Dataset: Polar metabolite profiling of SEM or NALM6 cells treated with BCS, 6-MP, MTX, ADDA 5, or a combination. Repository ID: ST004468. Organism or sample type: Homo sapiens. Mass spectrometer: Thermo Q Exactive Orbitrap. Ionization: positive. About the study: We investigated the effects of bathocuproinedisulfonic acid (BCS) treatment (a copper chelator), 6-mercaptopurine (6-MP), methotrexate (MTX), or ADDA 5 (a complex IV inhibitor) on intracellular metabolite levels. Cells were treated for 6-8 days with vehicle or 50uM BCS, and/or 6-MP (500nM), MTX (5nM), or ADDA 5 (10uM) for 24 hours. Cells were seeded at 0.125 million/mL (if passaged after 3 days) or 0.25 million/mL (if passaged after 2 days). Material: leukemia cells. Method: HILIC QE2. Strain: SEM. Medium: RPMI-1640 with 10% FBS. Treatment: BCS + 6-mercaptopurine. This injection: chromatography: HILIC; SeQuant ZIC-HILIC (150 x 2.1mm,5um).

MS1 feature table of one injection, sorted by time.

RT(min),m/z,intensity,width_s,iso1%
8.05,120.056,2.2e5,13,-
8.05,177.113,1.7e5,13,-
8.05,121.064,1.6e5,13,-
8.05,134.071,1.6e5,19,-
8.05,148.087,1.6e5,12,-
8.05,220.119,1.4e5,12,-
8.05,123.067,1.4e5,12,-
8.05,194.104,1.4e5,15,-
8.05,135.066,1.2e5,13,-
8.07,261.108,1.4e6,6,-
8.07,169.018,9.6e5,12,-
8.07,348.092,9.3e5,6,-
8.07,351.043,7.8e5,6,-
8.07,347.108,5.5e5,6,-
8.07,301.059,5.2e5,15,-
8.07,370.074,4.0e5,10,-
8.07,403.097,4.0e5,44,-
8.07,146.081,3.5e5,12,-
8.07,385.128,3.3e5,6,-
8.07,286.103,3.0e5,44,-
8.07,323.041,2.4e5,16,-
8.07,346.087,2.3e5,7,-
8.07,224.076,2.3e5,12,-
8.07,198.089,2.1e5,19,-
8.07,159.051,2.0e5,21,-
8.07,130.159,1.9e5,61,-
8.07,163.079,1.8e5,19,-
8.07,244.129,1.7e5,16,-
8.07,233.085,1.6e5,21,-
8.10,125.084,1.5e6,15,-
8.10,124.083,8.5e5,15,-
8.10,124.091,6.1e5,15,-
8.15,171.064,1.5e5,7,-
8.15,207.061,1.4e5,12,-
8.17,245.076,1.3e6,21,-
8.17,230.066,1.2e6,15,-
8.17,269.099,9.2e5,69,16
8.17,306.129,7.9e5,13,-
8.17,228.196,6.5e5,72,-
8.17,384.092,6.1e5,7,-
8.17,287.087,5.6e5,16,-
8.17,154.043,4.6e5,6,-
8.17,417.113,3.4e5,21,-
8.17,313.066,2.8e5,13,-
8.17,278.026,2.8e5,7,-
8.17,375.082,2.4e5,10,-
8.17,810.131,2.4e5,9,-
8.17,74.024,2.2e5,21,-
8.17,376.134,2.0e5,26,-
8.17,322.113,2.0e5,28,-
8.17,359.038,1.9e5,10,-
8.17,237.108,1.6e5,16,-
8.17,128.071,1.5e5,40,-
8.20,214.071,1.4e6,15,-
8.20,149.035,9.9e5,13,-
8.20,109.040,8.2e5,13,-
8.20,279.118,7.7e5,23,-
8.20,216.050,7.3e5,15,-
8.20,186.076,7.1e5,13,-
8.20,204.064,5.6e5,12,-
8.20,140.071,4.0e5,12,-
8.20,186.053,3.4e5,13,-
8.20,271.092,3.3e5,29,-
8.20,122.043,2.5e5,12,-
8.20,168.042,2.2e5,12,-
8.20,221.065,2.1e5,10,-
8.20,224.113,1.3e5,12,-
8.20,307.039,1.3e5,9,-
8.22,104.071,1.2e6,62,-
8.24,354.083,6.5e5,6,-
8.24,364.098,4.1e5,9,-
8.24,445.978,3.2e5,15,-
8.24,143.082,2.5e5,13,-
8.24,292.113,2.4e5,10,-
8.24,170.092,2.1e5,9,-
8.24,415.097,1.8e5,19,-
8.24,129.066,1.7e5,52,-
8.24,118.065,1.4e5,18,-
8.27,151.050,3.3e5,12,-
8.27,203.102,2.9e5,22,-
8.27,203.054,2.1e5,13,-
8.27,138.032,1.6e5,12,-
8.27,375.103,1.5e5,35,-
8.27,302.098,1.2e5,16,-
8.29,172.061,7.5e5,29,-
8.29,344.090,7.3e5,12,-
8.29,243.047,6.2e5,16,-
8.29,169.061,5.2e5,15,-
8.29,203.076,5.0e5,13,-
8.29,203.074,4.7e5,15,-
8.29,164.995,4.2e5,10,-
8.29,244.081,4.0e5,21,-
8.29,187.060,4.0e5,15,-
8.29,127.050,3.7e5,23,-
8.29,185.064,3.2e5,13,-
8.29,377.118,3.2e5,34,-
8.29,289.103,3.2e5,22,-
8.29,248.096,2.4e5,13,-
8.29,363.103,2.3e5,38,-
8.29,240.050,1.9e5,35,-
8.29,167.052,1.8e5,7,-
8.29,306.014,1.8e5,7,-
8.29,346.075,1.5e5,29,-
8.29,786.599,1.4e5,21,-
8.29,441.057,1.3e5,7,-
8.32,160.060,1.4e6,10,-
8.32,173.021,8.0e5,9,-
8.32,199.071,6.8e5,15,-
8.32,98.984,5.1e5,10,-
8.32,213.016,4.5e5,10,-
8.32,180.087,4.2e5,29,-
8.32,88.039,3.8e5,12,-
8.32,280.102,3.6e5,38,-
8.32,227.102,3.3e5,25,-
8.32,347.088,3.2e5,7,-
8.32,264.107,2.8e5,23,-
8.32,291.118,2.8e5,40,-
8.32,788.614,2.7e5,37,-
8.32,358.124,2.6e5,35,-
8.32,295.085,2.4e5,31,-
8.32,262.103,2.3e5,16,-
8.32,229.957,2.1e5,9,-
8.32,334.113,2.0e5,26,-
8.32,246.097,1.9e5,23,-
8.32,331.113,1.8e5,51,-
8.32,513.146,1.8e5,32,-
8.32,285.013,1.7e5,7,-
8.32,361.087,1.7e5,12,-
8.32,301.066,1.6e5,7,-
8.32,168.066,1.4e5,51,-
8.32,198.185,1.3e5,9,-
8.32,163.050,1.3e5,18,-
8.34,305.001,1.0e6,12,-
8.34,303.049,7.8e5,12,-
8.34,300.994,6.5e5,9,-
8.34,177.088,5.5e5,15,-
8.34,181.061,3.8e5,16,-
8.34,331.044,3.6e5,15,-
8.34,174.076,3.4e5,41,-
8.34,326.088,3.0e5,15,-
8.34,760.583,2.8e5,40,-
8.34,211.947,2.7e5,7,-
8.34,125.035,2.5e5,13,-
8.34,302.087,2.4e5,41,-
8.34,333.059,2.2e5,12,-
8.34,438.100,2.2e5,9,-
8.34,322.008,2.2e5,9,-
8.34,413.061,2.1e5,7,-
8.34,364.123,1.9e5,21,-
8.34,276.003,1.9e5,7,-
8.34,302.052,1.8e5,6,-
8.34,414.102,1.6e5,16,-
8.34,530.050,1.4e5,7,-
8.34,390.102,1.3e5,10,-
8.34,420.318,1.2e5,23,-
8.37,258.110,7.7e5,15,-
8.37,298.093,5.7e5,10,-
8.37,168.077,4.6e5,15,-
8.37,362.108,2.4e5,38,-
8.37,325.030,1.7e5,9,-
8.37,330.048,1.3e5,9,-
8.39,143.045,9.9e5,12,-
8.39,231.061,2.2e5,22,-
8.39,177.051,1.8e5,10,-
8.39,178.123,1.7e5,43,-
8.39,789.617,1.3e5,21,-
8.42,190.071,1.4e6,23,-
8.42,666.131,1.3e6,13,27
8.42,234.097,6.8e5,46,-
8.42,223.092,6.4e5,26,-
8.42,315.080,5.5e5,26,-
8.42,335.108,2.4e5,40,-
8.42,245.113,1.4e5,26,-
8.42,88.022,1.3e5,26,-
8.44,354.083,7.9e5,6,-
8.44,192.087,6.5e5,37,-
8.44,262.092,6.2e5,37,-
8.44,463.119,6.0e5,15,-
8.44,234.061,5.3e5,25,-
8.44,320.097,4.4e5,29,-
8.44,259.092,2.6e5,31,-
8.44,232.093,2.6e5,32,-
8.44,304.113,2.5e5,46,-
8.44,301.102,2.4e5,34,-
8.44,430.092,2.3e5,41,-
8.44,239.066,2.2e5,35,-
8.44,231.050,2.2e5,21,-
8.44,178.035,2.1e5,25,-
8.44,360.092,1.8e5,34,-
8.44,241.082,1.8e5,18,-
8.44,332.075,1.6e5,9,-
8.44,319.124,1.6e5,9,-
8.44,251.123,1.4e5,32,-
8.44,688.113,1.4e5,9,-
8.44,368.118,1.3e5,15,-
8.46,261.071,1.3e6,16,-
8.46,140.034,1.2e6,15,-
8.46,276.195,8.8e5,65,-
8.46,305.097,6.7e5,31,-
8.46,204.050,6.3e5,21,-
8.46,258.060,6.2e5,29,-
8.46,216.087,6.0e5,28,-
8.46,357.082,4.1e5,19,-
8.46,410.082,3.5e5,12,-
8.46,272.076,3.3e5,38,-
8.46,201.051,3.3e5,21,-
8.46,273.071,3.2e5,31,-
8.46,392.118,3.0e5,32,-
8.46,138.019,2.9e5,19,-
8.46,275.135,2.8e5,15,-
8.46,243.061,2.7e5,19,-
8.46,195.061,2.6e5,31,-
8.46,265.055,2.4e5,10,-
8.46,285.094,2.3e5,75,-
8.46,380.118,2.2e5,28,-
8.46,213.087,2.0e5,40,-
8.46,337.076,1.9e5,19,-
8.46,171.040,1.9e5,23,-
8.46,359.071,1.9e5,13,-
8.46,95.013,1.5e5,21,-
8.49,173.056,1.1e6,35,-
8.49,397.074,6.9e5,15,-
8.49,333.093,4.4e5,22,-
8.49,349.076,3.5e5,16,-
8.49,308.097,2.8e5,31,-
8.49,291.082,2.7e5,25,-
8.49,433.109,2.6e5,28,-
8.49,160.024,2.5e5,25,-
8.49,202.025,2.4e5,9,-
8.49,308.078,2.4e5,6,-
8.49,322.105,2.1e5,10,-
8.49,290.056,2.1e5,9,-
8.49,371.058,2.0e5,9,-
8.49,287.037,2.0e5,9,-
8.49,183.040,1.9e5,10,-
8.49,202.045,1.9e5,6,-
8.49,445.108,1.6e5,13,-
8.49,254.065,1.4e5,16,-
8.49,343.113,1.3e5,13,-
8.51,171.113,1.2e6,40,-
8.51,226.180,8.7e5,63,-
8.51,202.071,7.5e5,28,-
8.51,291.051,5.4e5,9,-
8.51,319.113,3.9e5,18,-
8.51,147.040,3.4e5,12,-
8.51,313.034,2.7e5,9,-
8.51,273.058,2.4e5,18,-
8.51,117.018,1.6e5,15,-
8.51,488.151,1.6e5,15,-
8.51,332.061,1.5e5,23,-
8.51,338.108,1.3e5,15,-
8.54,322.076,1.2e6,21,11
8.54,288.070,9.6e5,18,-
8.54,246.061,7.0e5,18,-
8.54,316.064,6.4e5,18,-
8.54,407.021,5.4e5,22,-
8.54,563.111,4.6e5,15,-
8.54,270.060,4.3e5,16,-
8.54,144.982,4.3e5,12,-
8.54,234.077,4.2e5,13,-
8.54,344.058,3.2e5,18,-
8.54,244.043,3.0e5,18,-
8.54,153.066,2.9e5,32,-
8.54,341.028,2.6e5,7,-
8.54,317.097,2.5e5,31,-
8.54,359.058,2.3e5,22,-
8.54,330.081,2.1e5,40,-
8.54,224.017,1.5e5,7,-
8.54,329.097,1.4e5,18,-
8.54,146.980,1.4e5,7,-
8.56,294.081,1.5e6,28,-
8.56,276.071,1.4e6,29,12
8.56,208.082,1.2e6,26,-
8.56,164.055,1.2e6,34,-
8.56,469.039,9.5e5,9,-
8.56,289.054,7.3e5,21,-
8.56,337.031,7.3e5,13,-
8.56,274.053,5.9e5,15,-
8.56,176.055,5.2e5,28,-
8.56,277.103,5.2e5,26,-
8.56,272.040,4.5e5,10,-
8.56,319.020,4.0e5,12,-
8.56,301.053,3.8e5,18,-
8.56,228.062,3.5e5,12,-
8.56,180.050,3.5e5,9,-
8.56,292.066,3.4e5,16,-
8.56,334.075,2.8e5,18,-
8.56,186.040,2.8e5,19,-
8.56,284.097,2.6e5,26,-
8.56,311.033,2.4e5,9,-
8.56,468.043,2.3e5,7,-
8.56,346.057,2.1e5,7,-
8.56,386.049,1.9e5,9,-
8.56,282.082,1.9e5,29,-
8.56,331.064,1.8e5,9,-
8.56,340.087,1.8e5,12,-
8.56,126.019,1.4e5,25,-
8.56,336.073,1.4e5,6,-
8.59,318.081,1.1e6,15,-
8.59,130.050,9.4e5,28,-
8.59,143.056,9.0e5,10,-
8.59,464.084,8.6e5,9,-
8.59,291.068,8.3e5,13,-
8.59,264.071,7.4e5,19,-
8.59,345.042,6.2e5,15,-
8.59,314.084,5.8e5,12,-
8.59,118.050,4.2e5,13,-
8.59,183.077,3.8e5,19,-
8.59,372.140,3.7e5,16,-
8.59,112.039,3.5e5,29,-
8.59,271.042,3.0e5,28,-
8.59,229.043,3.0e5,16,-
8.59,200.056,2.9e5,31,-
8.59,233.027,2.8e5,12,-
8.59,324.092,2.7e5,29,-
8.59,463.088,2.6e5,6,-
8.59,447.057,2.5e5,6,-
8.59,301.036,2.5e5,7,-
8.59,433.093,2.3e5,37,-
8.59,329.048,2.2e5,13,-
8.59,297.069,2.2e5,18,-
8.59,363.053,2.1e5,10,-
8.59,277.053,2.1e5,9,-
8.59,323.108,1.5e5,48,-
8.59,352.123,1.4e5,53,-
8.59,284.294,1.3e5,9,-
8.61,142.050,8.0e5,21,-
8.61,218.066,6.1e5,28,-
8.61,158.045,5.3e5,50,-
8.61,364.067,5.1e5,9,-
8.61,369.023,5.1e5,9,-
8.61,320.060,5.0e5,10,-
8.61,375.091,4.2e5,19,-
8.61,347.041,3.9e5,9,-
8.61,346.124,3.6e5,15,-
8.61,354.102,3.3e5,18,-
8.61,286.055,3.1e5,24,-
8.61,352.087,2.9e5,18,-
8.61,344.108,2.9e5,15,-
8.61,300.070,2.7e5,31,-
8.61,387.103,2.7e5,29,-
8.61,228.050,2.7e5,21,-
8.61,406.133,2.6e5,26,-
8.61,401.214,2.5e5,22,-
8.61,167.034,2.5e5,29,-
8.61,365.118,2.1e5,21,-
8.61,100.039,2.1e5,24,-
8.61,285.071,2.0e5,26,-
8.61,361.076,1.8e5,15,-
8.61,328.064,1.7e5,12,-
8.61,317.047,1.6e5,13,-
8.61,305.049,1.5e5,7,-
8.61,257.065,1.5e5,24,-
8.61,388.086,1.4e5,13,-
8.64,210.061,1.2e6,15,-
8.64,248.076,1.1e6,37,-
8.64,347.058,1.0e6,12,-
8.64,129.018,8.7e5,12,-
8.64,225.072,7.8e5,38,-
8.64,307.065,7.3e5,15,-
8.64,231.097,6.5e5,37,-
8.64,306.081,5.7e5,19,-
8.64,401.069,5.5e5,16,-
8.64,261.060,4.2e5,21,-
8.64,338.341,3.4e5,21,-
8.64,342.102,2.9e5,15,-
8.64,378.102,2.8e5,37,-
8.64,407.081,2.7e5,19,-
8.64,85.028,2.7e5,34,-
8.64,143.034,2.4e5,19,-
8.64,139.039,2.3e5,37,-
8.64,379.087,2.2e5,18,-
8.64,256.263,2.2e5,37,-
8.64,124.039,2.1e5,41,-
8.64,166.090,2.0e5,21,-
8.64,345.092,1.9e5,37,-
8.64,292.113,1.8e5,35,-
8.64,127.039,1.8e5,28,-
8.64,198.040,1.7e5,18,-
8.64,215.055,1.7e5,22,-
8.64,173.044,1.7e5,21,-
8.64,366.102,1.7e5,22,-
8.64,125.023,1.5e5,18,-
8.64,361.123,1.5e5,41,-
8.64,159.051,1.4e5,9,-
8.64,389.070,1.3e5,16,-
8.66,220.082,1.3e6,21,12
8.66,209.077,1.3e6,24,-
8.66,146.045,1.3e6,19,-
8.66,274.092,1.2e6,15,9
8.66,336.053,1.2e6,10,-
8.66,444.056,1.2e6,9,-
8.66,332.095,9.9e5,10,-
8.66,175.071,8.9e5,12,-
8.66,265.103,8.8e5,6,-
8.66,448.050,8.5e5,9,-
8.66,342.043,8.0e5,12,-
8.66,499.056,7.9e5,9,-
8.66,128.034,7.8e5,31,-
8.66,162.040,7.3e5,29,-
